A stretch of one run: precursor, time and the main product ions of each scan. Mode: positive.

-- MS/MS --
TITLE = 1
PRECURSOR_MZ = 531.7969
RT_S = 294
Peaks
{126.090, 128}
{132.099, 98}
{142.120, 166}
{155.080, 182}
{169.132, 116}
{173.128, 89}
{183.114, 197}
{183.148, 253}
{187.107, 261}
{195.112, 137}
{197.126, 91}
{211.147, 238}
{212.147, 97}
{215.139, 999}
{216.144, 123}
{217.133, 107}
{219.134, 188}
{225.160, 104}
{229.154, 510}
{230.116, 107}
{230.159, 138}
{244.130, 259}
{257.147, 145}
{273.162, 209}
{284.124, 342}
{285.125, 88}
{294.177, 113}
{296.196, 122}
{308.198, 216}
{369.210, 96}
{391.228, 149}
{397.211, 184}
{409.250, 196}
{426.275, 101}
{440.248, 98}
{519.290, 105}

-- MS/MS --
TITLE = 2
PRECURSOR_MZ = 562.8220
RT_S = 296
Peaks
{118.084, 107}
{120.079, 260}
{167.117, 110}
{171.148, 597}
{183.112, 102}
{195.112, 211}
{199.107, 703}
{199.143, 264}
{209.092, 116}
{214.139, 104}
{217.133, 459}
{227.102, 902}
{228.106, 127}
{229.117, 399}
{230.116, 120}
{245.128, 628}
{246.131, 108}
{247.128, 131}
{292.166, 180}
{326.171, 241}
{342.181, 769}
{343.184, 178}
{344.182, 958}
{345.186, 194}
{358.212, 295}
{359.211, 107}
{375.238, 102}
{427.270, 399}
{428.274, 118}
{455.264, 999}
{456.268, 285}
{472.291, 613}
{473.295, 179}
{486.271, 250}
{555.328, 336}
{556.329, 103}

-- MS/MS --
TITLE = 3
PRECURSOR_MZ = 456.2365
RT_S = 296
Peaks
{110.071, 62}
{119.048, 34}
{120.080, 154}
{127.087, 41}
{136.075, 999}
{137.079, 78}
{155.082, 149}
{169.097, 51}
{181.096, 33}
{195.075, 42}
{217.132, 215}
{218.134, 43}
{219.149, 89}
{220.153, 31}
{227.099, 47}
{229.155, 266}
{235.143, 339}
{236.146, 41}
{245.130, 107}
{247.143, 61}
{248.145, 29}
{263.142, 42}
{286.175, 51}
{292.129, 123}
{302.152, 34}
{382.169, 28}
{383.229, 100}
{384.236, 64}
{393.190, 49}
{394.200, 30}
{399.207, 37}
{400.207, 34}
{405.214, 109}
{407.670, 32}
{439.193, 136}
{440.200, 31}

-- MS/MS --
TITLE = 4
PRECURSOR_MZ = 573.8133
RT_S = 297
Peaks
{118.085, 148}
{120.080, 306}
{126.055, 134}
{167.117, 115}
{171.149, 999}
{172.151, 117}
{195.113, 221}
{199.107, 742}
{199.143, 411}
{209.092, 116}
{217.133, 484}
{227.102, 825}
{229.118, 376}
{245.127, 587}
{247.131, 161}
{292.166, 179}
{326.172, 226}
{342.182, 802}
{343.184, 210}
{344.182, 890}
{345.185, 188}
{358.212, 265}
{425.214, 152}
{426.218, 310}
{426.720, 161}
{427.271, 334}
{455.265, 918}
{456.269, 310}
{472.292, 519}
{473.294, 171}
{474.744, 821}
{475.247, 448}
{475.747, 177}
{486.271, 208}
{555.327, 282}
{566.300, 157}

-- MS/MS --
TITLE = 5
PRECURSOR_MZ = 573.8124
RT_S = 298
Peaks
{118.085, 118}
{120.080, 289}
{126.054, 116}
{167.117, 111}
{171.149, 999}
{172.152, 116}
{195.113, 242}
{199.108, 638}
{199.144, 350}
{209.092, 131}
{217.133, 477}
{227.103, 794}
{229.118, 360}
{245.128, 583}
{247.129, 120}
{292.166, 125}
{326.172, 180}
{342.182, 724}
{343.185, 165}
{344.182, 802}
{345.185, 191}
{358.213, 252}
{425.213, 139}
{426.218, 294}
{426.720, 121}
{427.269, 312}
{455.265, 823}
{456.268, 276}
{472.292, 494}
{473.294, 149}
{474.744, 746}
{475.246, 359}
{475.748, 114}
{486.273, 193}
{555.329, 240}
{566.299, 121}

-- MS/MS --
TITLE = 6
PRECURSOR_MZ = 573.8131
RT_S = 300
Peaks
{118.086, 138}
{120.079, 290}
{126.054, 130}
{167.116, 132}
{171.149, 999}
{183.112, 108}
{195.113, 175}
{199.107, 525}
{199.143, 344}
{217.133, 471}
{218.137, 100}
{227.103, 651}
{229.119, 299}
{245.127, 584}
{246.128, 110}
{247.128, 109}
{292.166, 146}
{326.172, 186}
{342.182, 659}
{343.183, 174}
{344.181, 647}
{345.185, 170}
{358.210, 193}
{426.220, 288}
{426.719, 141}
{427.270, 339}
{455.266, 741}
{456.270, 194}
{472.292, 394}
{473.296, 124}
{474.745, 767}
{475.246, 381}
{475.748, 119}
{486.273, 165}
{555.331, 222}
{566.298, 134}

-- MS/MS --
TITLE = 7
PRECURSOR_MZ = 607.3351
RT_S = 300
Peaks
{86.094, 47}
{120.080, 64}
{133.060, 110}
{136.075, 140}
{155.081, 179}
{183.147, 345}
{185.166, 281}
{200.136, 66}
{201.124, 46}
{211.144, 49}
{213.086, 220}
{213.159, 221}
{217.132, 240}
{218.137, 43}
{229.154, 165}
{230.113, 999}
{231.117, 186}
{233.129, 95}
{240.170, 65}
{244.127, 48}
{245.125, 221}
{252.134, 149}
{261.125, 142}
{302.144, 44}
{337.222, 395}
{338.222, 75}
{358.212, 43}
{365.218, 256}
{380.195, 47}
{399.200, 93}
{407.677, 57}
{473.277, 70}
{478.298, 44}
{484.290, 56}
{581.352, 64}
{594.323, 54}

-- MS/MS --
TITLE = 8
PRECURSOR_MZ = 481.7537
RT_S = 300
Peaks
{103.053, 43}
{110.070, 27}
{120.080, 999}
{121.082, 85}
{141.101, 38}
{143.116, 104}
{169.093, 51}
{171.111, 56}
{183.109, 27}
{199.109, 230}
{211.107, 45}
{213.129, 27}
{217.134, 465}
{218.135, 37}
{219.148, 34}
{223.108, 210}
{224.107, 29}
{227.102, 529}
{228.105, 63}
{229.154, 52}
{244.133, 37}
{245.129, 321}
{246.134, 47}
{268.168, 39}
{280.163, 48}
{298.172, 65}
{316.165, 39}
{326.171, 215}
{342.178, 33}
{374.171, 59}
{415.233, 27}
{443.234, 56}
{445.253, 33}
{471.224, 109}
{472.235, 47}
{473.239, 31}

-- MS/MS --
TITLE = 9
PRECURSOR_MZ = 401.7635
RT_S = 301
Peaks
{110.070, 359}
{111.074, 28}
{116.071, 45}
{136.076, 32}
{138.063, 63}
{166.059, 483}
{167.064, 29}
{178.134, 134}
{179.138, 27}
{183.150, 153}
{184.155, 67}
{194.121, 26}
{197.122, 34}
{211.143, 116}
{221.102, 112}
{221.139, 38}
{223.154, 287}
{224.159, 53}
{229.155, 461}
{230.156, 47}
{233.140, 154}
{234.125, 268}
{235.140, 63}
{249.099, 205}
{251.150, 999}
{252.156, 127}
{261.134, 187}
{262.137, 34}
{279.144, 96}
{346.224, 80}
{348.207, 30}
{362.179, 57}
{364.233, 507}
{365.239, 72}
{376.198, 290}
{377.203, 80}

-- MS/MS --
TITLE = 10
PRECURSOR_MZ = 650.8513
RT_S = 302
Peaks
{120.080, 43}
{136.074, 92}
{147.077, 34}
{155.080, 87}
{173.129, 205}
{183.147, 271}
{201.123, 352}
{202.125, 48}
{211.143, 102}
{212.105, 36}
{213.085, 120}
{213.157, 35}
{215.140, 34}
{217.134, 139}
{229.153, 156}
{230.113, 999}
{231.117, 128}
{233.129, 44}
{235.143, 48}
{244.129, 123}
{245.128, 155}
{246.131, 36}
{252.136, 98}
{300.193, 202}
{301.149, 33}
{301.193, 46}
{302.152, 33}
{337.224, 316}
{338.225, 83}
{365.220, 222}
{366.219, 48}
{399.205, 65}
{581.341, 48}
{594.321, 114}
{609.337, 98}
{610.338, 42}

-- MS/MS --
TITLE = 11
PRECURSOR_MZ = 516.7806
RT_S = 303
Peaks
{104.049, 78}
{110.070, 744}
{116.068, 689}
{120.079, 310}
{143.120, 82}
{153.064, 115}
{159.057, 108}
{171.075, 999}
{172.078, 158}
{183.146, 251}
{184.148, 103}
{211.144, 343}
{217.130, 166}
{219.079, 829}
{223.113, 124}
{223.155, 233}
{224.156, 95}
{227.102, 130}
{229.154, 241}
{233.139, 125}
{245.125, 210}
{247.072, 140}
{251.148, 544}
{252.156, 123}
{261.136, 110}
{279.143, 491}
{320.206, 110}
{342.181, 76}
{344.130, 161}
{348.205, 555}
{349.206, 158}
{392.228, 314}
{393.226, 84}
{433.288, 125}
{461.287, 459}
{462.293, 117}

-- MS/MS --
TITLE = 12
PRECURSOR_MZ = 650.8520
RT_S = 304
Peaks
{120.079, 86}
{126.051, 63}
{130.050, 61}
{136.076, 137}
{155.081, 262}
{167.082, 64}
{173.128, 332}
{183.148, 308}
{201.123, 421}
{211.143, 148}
{213.086, 137}
{213.159, 61}
{215.138, 80}
{217.130, 223}
{227.101, 102}
{229.153, 211}
{230.113, 999}
{231.116, 151}
{235.143, 100}
{240.168, 65}
{244.133, 132}
{245.124, 156}
{252.135, 100}
{263.143, 56}
{298.180, 84}
{300.193, 229}
{337.221, 443}
{338.226, 127}
{365.218, 341}
{366.222, 65}
{399.199, 60}
{431.223, 60}
{581.330, 59}
{594.321, 161}
{595.330, 59}
{609.346, 97}

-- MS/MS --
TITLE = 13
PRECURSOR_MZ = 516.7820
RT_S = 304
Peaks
{110.068, 702}
{116.068, 926}
{117.073, 105}
{120.080, 140}
{171.076, 999}
{171.148, 144}
{178.131, 110}
{183.148, 480}
{184.151, 106}
{211.145, 354}
{217.132, 146}
{219.077, 697}
{223.157, 341}
{229.156, 185}
{230.115, 208}
{233.142, 146}
{245.116, 182}
{246.134, 101}
{247.081, 129}
{247.111, 184}
{251.150, 372}
{279.142, 426}
{298.148, 100}
{320.205, 119}
{342.173, 190}
{344.116, 145}
{348.203, 939}
{349.210, 201}
{392.232, 436}
{393.234, 125}
{427.265, 118}
{433.291, 105}
{455.263, 100}
{461.285, 380}
{462.290, 104}
{489.282, 139}

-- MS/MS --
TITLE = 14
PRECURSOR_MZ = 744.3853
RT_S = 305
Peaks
{120.079, 124}
{155.081, 112}
{167.081, 173}
{183.148, 424}
{185.092, 248}
{199.105, 368}
{211.143, 344}
{212.103, 244}
{215.137, 207}
{217.081, 108}
{217.133, 534}
{226.154, 265}
{227.102, 552}
{229.118, 158}
{229.154, 392}
{230.114, 222}
{233.096, 314}
{244.128, 152}
{245.127, 488}
{246.131, 119}
{261.089, 140}
{326.172, 117}
{342.236, 222}
{344.181, 999}
{345.181, 178}
{365.218, 152}
{443.281, 122}
{534.218, 114}
{546.275, 213}
{553.330, 119}
{614.341, 129}
{614.841, 114}
{615.343, 112}
{640.380, 352}
{641.385, 127}
{742.457, 134}

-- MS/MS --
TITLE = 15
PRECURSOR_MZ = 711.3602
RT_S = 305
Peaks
{181.098, 95}
{183.115, 87}
{183.147, 179}
{195.111, 141}
{197.125, 112}
{201.125, 96}
{211.145, 164}
{212.140, 94}
{215.138, 159}
{217.133, 163}
{226.118, 181}
{227.105, 112}
{229.155, 437}
{230.115, 186}
{234.109, 85}
{244.128, 201}
{245.113, 999}
{246.118, 119}
{268.164, 98}
{277.133, 161}
{278.154, 140}
{293.126, 212}
{309.159, 271}
{323.170, 219}
{326.202, 138}
{331.159, 254}
{428.213, 658}
{429.214, 100}
{440.199, 171}
{526.268, 183}
{527.275, 155}
{583.322, 118}
{599.317, 121}
{673.339, 233}
{694.288, 167}
{698.393, 168}

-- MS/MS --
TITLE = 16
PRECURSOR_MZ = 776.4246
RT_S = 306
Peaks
{148.060, 38}
{169.133, 68}
{197.128, 110}
{215.139, 40}
{217.133, 42}
{229.154, 45}
{230.113, 197}
{245.114, 999}
{246.117, 108}
{296.197, 161}
{297.198, 34}
{298.179, 40}
{331.162, 114}
{342.180, 86}
{355.161, 84}
{358.214, 33}
{395.264, 71}
{397.245, 59}
{427.269, 35}
{430.229, 37}
{455.265, 128}
{472.288, 55}
{486.270, 41}
{496.313, 54}
{527.280, 41}
{530.301, 35}
{555.329, 41}
{583.322, 310}
{584.327, 102}
{608.338, 52}
{626.352, 85}
{627.353, 35}
{707.407, 119}
{708.410, 64}
{725.417, 144}
{726.422, 76}

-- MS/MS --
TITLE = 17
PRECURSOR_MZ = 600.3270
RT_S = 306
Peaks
{120.079, 153}
{136.075, 558}
{143.117, 303}
{155.080, 394}
{171.112, 240}
{183.150, 629}
{197.127, 126}
{199.106, 220}
{212.101, 455}
{213.087, 201}
{215.104, 211}
{217.133, 489}
{227.101, 168}
{229.119, 179}
{229.156, 286}
{230.115, 164}
{232.132, 366}
{235.142, 368}
{240.171, 184}
{245.127, 483}
{252.132, 332}
{263.139, 240}
{266.151, 149}
{312.156, 242}
{329.182, 803}
{330.178, 147}
{337.224, 999}
{338.228, 128}
{342.180, 286}
{344.181, 267}
{365.217, 605}
{366.220, 134}
{455.267, 187}
{581.349, 151}
{583.325, 303}
{584.327, 210}

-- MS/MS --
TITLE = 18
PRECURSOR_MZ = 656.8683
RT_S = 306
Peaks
{110.071, 111}
{116.070, 136}
{120.077, 89}
{133.061, 86}
{155.081, 85}
{169.132, 93}
{183.149, 215}
{185.165, 54}
{197.132, 70}
{201.121, 55}
{211.147, 160}
{212.102, 103}
{213.086, 164}
{213.159, 271}
{217.132, 86}
{226.116, 63}
{227.103, 60}
{229.156, 246}
{230.113, 999}
{231.114, 71}
{233.125, 62}
{243.134, 85}
{244.129, 185}
{245.129, 145}
{252.136, 125}
{263.135, 60}
{310.216, 89}
{312.230, 136}
{337.226, 270}
{338.228, 95}
{339.242, 53}
{344.178, 102}
{365.220, 309}
{366.217, 60}
{399.206, 56}
{609.341, 100}

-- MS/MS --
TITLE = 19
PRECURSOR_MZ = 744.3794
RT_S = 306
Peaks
{86.093, 185}
{120.079, 131}
{155.082, 248}
{167.080, 215}
{169.132, 181}
{183.150, 354}
{185.091, 191}
{197.128, 200}
{199.108, 340}
{211.145, 656}
{212.104, 569}
{215.140, 458}
{217.079, 280}
{217.136, 542}
{226.151, 200}
{227.103, 435}
{229.116, 135}
{229.153, 999}
{230.115, 369}
{233.093, 160}
{244.130, 547}
{245.127, 282}
{263.139, 155}
{288.121, 177}
{312.190, 135}
{342.237, 304}
{344.182, 819}
{422.240, 135}
{443.293, 131}
{455.266, 155}
{514.294, 145}
{546.260, 206}
{553.335, 231}
{638.360, 192}
{640.378, 152}
{742.437, 173}

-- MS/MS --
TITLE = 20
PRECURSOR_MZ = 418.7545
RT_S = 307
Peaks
{86.095, 101}
{93.040, 44}
{110.069, 951}
{120.079, 408}
{121.083, 42}
{131.050, 67}
{143.127, 44}
{166.065, 108}
{167.088, 82}
{178.134, 275}
{179.130, 57}
{183.148, 346}
{184.148, 50}
{188.039, 45}
{206.133, 118}
{207.131, 47}
{211.143, 169}
{211.244, 42}
{223.156, 999}
{224.168, 68}
{229.153, 69}
{233.146, 47}
{234.120, 57}
{235.118, 71}
{249.097, 50}
{251.150, 765}
{252.151, 155}
{255.158, 55}
{285.131, 61}
{296.192, 39}
{330.195, 190}
{348.195, 76}
{355.689, 43}
{361.664, 47}
{376.193, 45}
{395.722, 53}

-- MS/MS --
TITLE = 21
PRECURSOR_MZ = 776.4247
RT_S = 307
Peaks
{120.079, 34}
{148.060, 36}
{169.133, 68}
{197.128, 108}
{209.092, 38}
{217.133, 37}
{230.113, 192}
{245.113, 999}
{246.116, 123}
{296.197, 174}
{298.176, 46}
{331.161, 125}
{342.183, 98}
{355.162, 56}
{395.265, 86}
{397.244, 57}
{427.270, 37}
{428.214, 39}
{430.228, 40}
{455.266, 133}
{456.270, 33}
{472.291, 66}
{486.271, 52}
{496.312, 56}
{527.286, 35}
{555.330, 50}
{583.324, 345}
{584.325, 127}
{608.339, 46}
{626.349, 84}
{627.352, 32}
{682.394, 31}
{707.409, 112}
{708.407, 53}
{725.416, 195}
{726.420, 71}

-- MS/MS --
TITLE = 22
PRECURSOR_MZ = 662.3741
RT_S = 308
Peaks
{101.069, 27}
{120.081, 36}
{148.060, 32}
{169.133, 50}
{171.111, 28}
{197.129, 66}
{199.107, 58}
{209.090, 36}
{217.133, 42}
{227.102, 35}
{229.152, 33}
{230.112, 38}
{242.151, 35}
{245.113, 999}
{246.116, 115}
{296.197, 72}
{297.190, 41}
{298.177, 172}
{299.181, 29}
{342.180, 116}
{355.162, 49}
{369.248, 35}
{397.244, 194}
{398.245, 44}
{427.270, 49}
{455.266, 126}
{468.318, 33}
{472.293, 49}
{478.305, 29}
{486.269, 27}
{496.313, 190}
{497.317, 52}
{555.330, 33}
{583.325, 186}
{584.324, 71}
{593.367, 51}

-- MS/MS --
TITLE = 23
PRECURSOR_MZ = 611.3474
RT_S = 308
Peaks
{120.079, 71}
{136.075, 39}
{148.059, 42}
{169.132, 130}
{181.096, 46}
{195.113, 48}
{197.129, 270}
{201.123, 64}
{209.093, 47}
{211.145, 36}
{212.103, 46}
{217.133, 70}
{227.103, 39}
{242.150, 39}
{245.114, 999}
{246.117, 124}
{295.192, 33}
{296.197, 242}
{297.200, 45}
{314.186, 36}
{342.180, 179}
{355.160, 56}
{358.212, 37}
{367.269, 35}
{393.250, 40}
{395.263, 113}
{396.269, 36}
{427.271, 112}
{455.265, 146}
{456.268, 41}
{472.292, 68}
{486.272, 47}
{492.319, 75}
{555.328, 65}
{583.323, 215}
{584.327, 70}

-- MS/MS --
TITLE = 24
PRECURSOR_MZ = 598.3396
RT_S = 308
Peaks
{120.079, 340}
{136.074, 676}
{143.118, 597}
{155.082, 396}
{167.080, 262}
{169.132, 254}
{171.113, 627}
{183.148, 426}
{195.110, 233}
{197.128, 219}
{199.107, 611}
{212.102, 273}
{213.090, 220}
{217.134, 876}
{227.102, 714}
{229.119, 263}
{229.155, 450}
{232.129, 297}
{235.142, 387}
{245.129, 846}
{252.137, 271}
{263.142, 225}
{312.151, 281}
{329.182, 747}
{337.224, 975}
{338.135, 205}
{338.229, 254}
{342.182, 502}
{344.183, 708}
{365.220, 654}
{427.269, 301}
{455.265, 421}
{472.297, 221}
{486.266, 211}
{583.323, 999}
{584.329, 355}

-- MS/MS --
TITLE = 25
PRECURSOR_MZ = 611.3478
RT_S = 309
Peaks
{86.096, 39}
{120.080, 87}
{148.060, 44}
{169.133, 189}
{181.097, 35}
{195.113, 68}
{197.128, 363}
{198.132, 49}
{201.124, 61}
{209.091, 44}
{212.102, 41}
{217.133, 84}
{227.104, 33}
{245.114, 999}
{246.116, 118}
{294.182, 33}
{295.188, 34}
{296.196, 297}
{297.202, 45}
{342.180, 199}
{343.183, 49}
{355.161, 56}
{358.213, 49}
{367.269, 48}
{393.251, 48}
{395.265, 139}
{396.269, 35}
{427.271, 95}
{455.265, 164}
{456.270, 39}
{472.290, 59}
{486.272, 39}
{492.319, 70}
{555.328, 71}
{583.324, 196}
{584.330, 81}

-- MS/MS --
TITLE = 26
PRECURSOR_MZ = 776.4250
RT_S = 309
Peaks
{169.133, 74}
{183.149, 76}
{197.128, 140}
{211.146, 63}
{215.139, 177}
{217.139, 52}
{227.104, 72}
{229.154, 114}
{230.113, 270}
{244.128, 107}
{245.114, 999}
{246.116, 161}
{296.196, 159}
{298.176, 71}
{325.187, 57}
{331.163, 181}
{342.180, 116}
{355.159, 60}
{358.206, 58}
{395.267, 100}
{397.241, 66}
{428.213, 278}
{429.214, 68}
{455.266, 120}
{472.293, 68}
{486.273, 56}
{496.312, 53}
{530.300, 120}
{555.333, 60}
{583.323, 361}
{584.331, 78}
{626.348, 85}
{707.412, 111}
{725.421, 213}
{726.419, 75}
{774.431, 74}

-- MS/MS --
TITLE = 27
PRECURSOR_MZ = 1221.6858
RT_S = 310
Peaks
{197.128, 39}
{230.115, 23}
{245.113, 25}
{296.199, 106}
{342.184, 37}
{367.271, 31}
{393.250, 17}
{395.265, 104}
{427.266, 18}
{428.217, 18}
{443.244, 21}
{455.271, 62}
{456.271, 40}
{472.283, 20}
{492.317, 67}
{583.323, 221}
{584.329, 76}
{682.399, 37}
{683.396, 19}
{736.432, 48}
{779.456, 30}
{781.462, 68}
{782.471, 19}
{827.430, 598}
{828.434, 253}
{829.440, 61}
{849.528, 100}
{850.530, 33}
{926.496, 60}
{977.580, 162}
{978.582, 94}
{979.583, 23}
{1025.565, 111}
{1026.574, 28}
{1218.630, 18}
{1221.685, 999}

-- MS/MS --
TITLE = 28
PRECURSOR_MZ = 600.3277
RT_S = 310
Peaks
{120.080, 251}
{136.077, 442}
{155.080, 579}
{169.133, 524}
{183.113, 194}
{183.147, 500}
{199.107, 291}
{199.179, 173}
{211.145, 282}
{212.104, 460}
{215.137, 251}
{217.133, 538}
{226.122, 190}
{227.103, 272}
{229.152, 316}
{230.114, 177}
{232.128, 333}
{235.147, 356}
{245.115, 999}
{246.129, 170}
{252.138, 295}
{263.139, 592}
{284.132, 167}
{312.157, 268}
{328.169, 189}
{329.182, 595}
{337.226, 756}
{338.135, 234}
{342.179, 218}
{344.184, 423}
{360.190, 230}
{365.212, 325}
{399.207, 245}
{437.200, 193}
{441.247, 370}
{512.286, 398}

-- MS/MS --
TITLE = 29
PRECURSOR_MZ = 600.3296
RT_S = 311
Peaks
{120.081, 273}
{136.074, 157}
{155.080, 388}
{171.148, 207}
{183.149, 311}
{184.075, 149}
{198.124, 159}
{199.104, 162}
{211.144, 170}
{212.103, 251}
{213.087, 230}
{215.140, 156}
{217.133, 468}
{227.107, 192}
{229.156, 535}
{230.116, 193}
{232.126, 178}
{235.144, 151}
{244.129, 161}
{245.115, 999}
{246.116, 195}
{252.139, 175}
{263.138, 340}
{312.155, 166}
{325.182, 189}
{329.179, 173}
{330.163, 293}
{337.219, 465}
{338.221, 171}
{342.183, 152}
{360.188, 157}
{365.217, 211}
{397.210, 167}
{441.249, 251}
{512.289, 245}
{513.295, 170}

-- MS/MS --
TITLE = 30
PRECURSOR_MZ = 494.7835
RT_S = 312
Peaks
{110.069, 185}
{120.078, 212}
{127.084, 163}
{136.075, 999}
{150.061, 97}
{155.082, 781}
{183.149, 582}
{184.109, 91}
{185.093, 99}
{199.109, 107}
{217.134, 609}
{218.138, 131}
{223.153, 92}
{224.145, 107}
{226.118, 99}
{229.156, 454}
{235.145, 436}
{236.145, 105}
{240.168, 151}
{245.073, 96}
{245.125, 398}
{246.136, 139}
{252.138, 203}
{253.144, 99}
{254.143, 95}
{263.110, 97}
{263.139, 271}
{302.149, 96}
{310.216, 93}
{337.189, 100}
{337.224, 184}
{338.235, 106}
{365.219, 233}
{371.210, 118}
{399.202, 573}
{437.207, 128}

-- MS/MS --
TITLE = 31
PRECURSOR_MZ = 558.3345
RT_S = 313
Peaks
{110.075, 197}
{116.068, 930}
{120.079, 306}
{126.054, 249}
{136.076, 333}
{162.105, 162}
{167.080, 156}
{171.148, 579}
{183.148, 999}
{199.145, 184}
{200.142, 264}
{211.144, 562}
{217.138, 203}
{226.122, 334}
{229.156, 651}
{235.145, 232}
{240.128, 193}
{263.140, 169}
{268.161, 192}
{285.135, 210}
{342.182, 335}
{345.197, 257}
{382.190, 313}
{401.727, 201}
{402.239, 269}
{451.244, 433}
{459.270, 186}
{468.274, 171}
{479.242, 747}
{480.242, 271}
{481.247, 190}
{495.267, 159}
{496.261, 174}
{523.270, 192}
{524.269, 165}
{558.330, 260}

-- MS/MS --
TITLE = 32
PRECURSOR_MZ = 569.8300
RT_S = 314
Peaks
{86.094, 84}
{101.069, 79}
{120.079, 360}
{126.053, 98}
{171.147, 297}
{185.165, 476}
{195.113, 253}
{197.128, 122}
{199.107, 285}
{199.143, 103}
{209.091, 147}
{211.143, 143}
{213.159, 372}
{214.139, 94}
{217.135, 285}
{227.103, 362}
{229.157, 155}
{243.137, 128}
{244.130, 135}
{245.115, 999}
{246.116, 165}
{310.212, 110}
{314.185, 89}
{340.184, 78}
{342.180, 615}
{343.182, 122}
{358.206, 313}
{359.206, 137}
{427.270, 323}
{428.273, 109}
{455.266, 650}
{456.269, 164}
{472.292, 315}
{486.273, 199}
{555.329, 177}
{556.335, 114}

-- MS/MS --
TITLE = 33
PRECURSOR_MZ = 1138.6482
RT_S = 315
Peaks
{229.158, 43}
{342.181, 125}
{343.187, 42}
{344.189, 34}
{355.167, 34}
{358.199, 76}
{359.210, 50}
{455.265, 111}
{456.270, 46}
{472.291, 45}
{486.263, 99}
{555.338, 42}
{583.321, 380}
{584.321, 96}
{585.332, 41}
{653.408, 85}
{654.407, 40}
{667.415, 32}
{682.392, 54}
{766.487, 83}
{767.503, 56}
{781.460, 361}
{782.468, 151}
{783.465, 47}
{827.427, 415}
{828.433, 247}
{829.445, 50}
{894.549, 139}
{895.553, 92}
{896.545, 30}
{910.545, 33}
{926.510, 51}
{940.513, 725}
{941.514, 291}
{942.524, 94}
{1138.647, 999}

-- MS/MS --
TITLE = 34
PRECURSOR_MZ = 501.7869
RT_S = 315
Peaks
{86.094, 88}
{110.070, 73}
{120.080, 139}
{127.085, 117}
{136.074, 465}
{137.077, 53}
{155.081, 273}
{183.150, 101}
{185.165, 420}
{186.166, 50}
{211.143, 107}
{213.159, 307}
{217.133, 464}
{218.134, 52}
{223.155, 34}
{229.154, 999}
{230.157, 155}
{233.128, 118}
{240.172, 59}
{245.127, 371}
{246.133, 37}
{252.135, 43}
{261.124, 135}
{263.137, 36}
{268.167, 60}
{286.175, 231}
{287.181, 38}
{302.149, 49}
{337.224, 38}
{342.175, 36}
{358.210, 44}
{376.225, 35}
{383.228, 242}
{384.237, 34}
{399.202, 114}
{408.188, 36}

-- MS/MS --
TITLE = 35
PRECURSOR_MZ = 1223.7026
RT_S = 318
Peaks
{199.144, 31}
{247.130, 21}
{324.189, 22}
{342.181, 80}
{344.183, 89}
{359.208, 24}
{395.266, 29}
{454.229, 35}
{455.266, 122}
{456.267, 30}
{472.241, 94}
{472.291, 32}
{473.242, 25}
{554.332, 29}
{555.328, 35}
{583.323, 353}
{584.325, 110}
{585.328, 41}
{639.386, 59}
{640.393, 21}
{682.394, 85}
{683.393, 28}
{752.469, 174}
{753.476, 70}
{754.477, 22}
{781.457, 41}
{880.528, 557}
{881.529, 297}
{882.535, 72}
{909.481, 26}
{926.496, 818}
{927.499, 402}
{928.502, 97}
{1025.564, 81}
{1026.567, 45}
{1223.702, 999}

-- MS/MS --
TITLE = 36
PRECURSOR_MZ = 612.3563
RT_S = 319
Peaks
{120.079, 240}
{171.148, 911}
{172.152, 97}
{183.113, 99}
{183.148, 149}
{195.111, 160}
{197.129, 223}
{199.107, 463}
{199.144, 999}
{200.107, 90}
{200.145, 166}
{211.144, 89}
{217.135, 234}
{227.103, 572}
{228.107, 101}
{229.119, 289}
{229.153, 117}
{245.131, 468}
{247.130, 142}
{263.140, 85}
{298.212, 88}
{326.172, 143}
{342.182, 516}
{343.185, 95}
{344.183, 885}
{345.185, 122}
{358.214, 202}
{427.268, 142}
{455.268, 381}
{456.269, 163}
{472.290, 256}
{486.276, 98}
{554.336, 114}
{555.330, 183}
{583.324, 645}
{584.326, 188}

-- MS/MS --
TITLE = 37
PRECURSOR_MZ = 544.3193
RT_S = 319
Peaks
{110.069, 559}
{116.068, 712}
{120.079, 469}
{127.085, 916}
{136.074, 254}
{155.081, 999}
{156.080, 205}
{173.129, 304}
{183.148, 596}
{195.150, 225}
{201.122, 308}
{211.110, 269}
{211.145, 458}
{217.134, 340}
{223.154, 282}
{229.154, 714}
{238.100, 211}
{245.128, 228}
{251.149, 363}
{261.132, 229}
{279.144, 496}
{282.162, 175}
{302.151, 218}
{342.181, 177}
{343.161, 140}
{348.203, 461}
{365.230, 136}
{383.232, 305}
{392.231, 392}
{399.208, 196}
{433.289, 182}
{454.189, 148}
{461.286, 505}
{462.291, 182}
{495.271, 187}
{512.285, 162}

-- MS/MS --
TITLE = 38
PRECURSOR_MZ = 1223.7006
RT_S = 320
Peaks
{204.086, 73}
{229.154, 113}
{230.111, 61}
{245.114, 117}
{342.181, 100}
{344.178, 115}
{376.182, 64}
{395.264, 76}
{455.208, 67}
{455.267, 170}
{472.241, 67}
{527.275, 60}
{555.326, 99}
{583.326, 435}
{584.330, 166}
{588.307, 70}
{653.404, 63}
{682.392, 106}
{700.395, 60}
{752.465, 247}
{753.469, 59}
{769.354, 96}
{770.354, 62}
{880.527, 642}
{881.536, 235}
{882.522, 107}
{909.492, 63}
{926.501, 657}
{927.494, 405}
{928.496, 96}
{962.507, 63}
{1025.572, 109}
{1026.568, 61}
{1220.663, 89}
{1221.690, 67}
{1223.702, 999}

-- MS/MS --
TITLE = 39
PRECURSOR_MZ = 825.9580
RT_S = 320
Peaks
{169.133, 60}
{197.127, 102}
{199.107, 175}
{217.134, 64}
{227.102, 393}
{229.117, 122}
{229.155, 58}
{230.114, 287}
{245.125, 82}
{247.128, 75}
{296.197, 258}
{297.202, 66}
{298.177, 82}
{326.172, 63}
{331.160, 213}
{342.181, 155}
{344.182, 999}
{345.186, 160}
{395.263, 123}
{397.244, 83}
{430.225, 59}
{454.226, 82}
{455.262, 158}
{472.290, 73}
{486.271, 61}
{496.314, 59}
{527.280, 82}
{555.326, 63}
{583.325, 505}
{584.324, 185}
{608.336, 84}
{626.349, 188}
{707.409, 190}
{708.408, 94}
{725.419, 375}
{726.426, 159}

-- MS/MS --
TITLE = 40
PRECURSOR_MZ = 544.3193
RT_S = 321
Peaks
{110.070, 401}
{116.069, 927}
{117.073, 141}
{120.079, 357}
{127.086, 497}
{136.074, 257}
{155.082, 682}
{173.128, 571}
{183.150, 276}
{201.123, 499}
{211.108, 999}
{211.141, 198}
{217.134, 398}
{229.154, 965}
{230.156, 160}
{233.128, 299}
{244.096, 200}
{245.128, 475}
{251.151, 318}
{261.124, 147}
{279.145, 195}
{286.178, 341}
{300.190, 160}
{302.146, 180}
{325.146, 258}
{342.180, 309}
{343.165, 202}
{348.203, 224}
{376.188, 125}
{383.229, 445}
{392.226, 182}
{436.183, 192}
{453.207, 283}
{454.195, 219}
{461.286, 268}
{538.224, 190}

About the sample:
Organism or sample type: Staphylococcus aureus
Instrument: impact
Time: 3.00 h
Method: positive polarity, MS2
Strain: D712
Medium: CA-MHB
Dataset: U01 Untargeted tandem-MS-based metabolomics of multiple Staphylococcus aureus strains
